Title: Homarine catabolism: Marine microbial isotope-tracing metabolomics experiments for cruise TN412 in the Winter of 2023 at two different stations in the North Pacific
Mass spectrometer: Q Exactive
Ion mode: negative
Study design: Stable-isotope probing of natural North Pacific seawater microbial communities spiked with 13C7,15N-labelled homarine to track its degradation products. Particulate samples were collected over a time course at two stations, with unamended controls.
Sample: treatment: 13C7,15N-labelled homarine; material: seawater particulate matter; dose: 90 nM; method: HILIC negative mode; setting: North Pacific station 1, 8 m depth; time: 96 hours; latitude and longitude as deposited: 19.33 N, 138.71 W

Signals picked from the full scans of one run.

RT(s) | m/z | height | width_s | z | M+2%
839 | 112.039 | 4.4e4 | 10 | - | -
839 | 353.882 | 4.4e4 | 7 | - | -
840 | 288.958 | 4.4e4 | 5 | - | -
840 | 76.003 | 4.3e4 | 6 | - | -
841 | 165.019 | 3.4e5 | 9 | - | -
843 | 137.027 | 1.1e5 | 5 | - | -
843 | 115.003 | 9.1e4 | 17 | - | -
843 | 274.945 | 5.0e4 | 26 | - | -
843 | 171.138 | 4.7e4 | 35 | - | -
844 | 61.001 | 1.9e5 | 7 | - | -
844 | 182.012 | 4.1e4 | 7 | - | -
844 | 312.897 | 4.1e4 | 9 | - | -
845 | 230.955 | 4.9e4 | 59 | - | -
846 | 76.987 | 2.8e5 | 4 | - | -
846 | 239.106 | 5.3e4 | 5 | - | -
846 | 154.061 | 4.5e4 | 11 | - | -
850 | 61.027 | 5.5e4 | 11 | - | -
850 | 110.024 | 4.6e4 | 21 | - | -
850 | 215.009 | 4.4e4 | 24 | - | -
851 | 124.051 | 2.9e5 | 33 | - | -
851 | 135.055 | 9.6e4 | 35 | - | -
851 | 256.923 | 7.0e4 | 15 | - | -
852 | 221.439 | 5.0e4 | 48 | - | -
852 | 61.037 | 4.1e4 | 9 | - | -
853 | 254.924 | 4.3e4 | 21 | - | -
854 | 221.445 | 4.1e4 | 28 | - | -
855 | 143.107 | 1.2e5 | 83 | - | -
856 | 100.039 | 5.5e4 | 28 | - | -
856 | 187.958 | 4.8e4 | 12 | - | -
856 | 221.938 | 4.2e4 | 38 | - | -
857 | 243.434 | 5.3e4 | 11 | - | -
857 | 312.398 | 6.2e4 | 25 | - | -
857 | 135.982 | 4.5e4 | 46 | - | -
858 | 86.024 | 2.1e5 | 42 | - | -
858 | 177.078 | 2.0e5 | 10 | - | -
858 | 173.083 | 1.6e5 | 22 | - | -
858 | 172.062 | 1.5e5 | 8 | - | -
858 | 202.073 | 1.5e5 | 10 | - | -
858 | 135.030 | 1.2e5 | 9 | - | -
858 | 160.062 | 1.0e5 | 9 | - | -
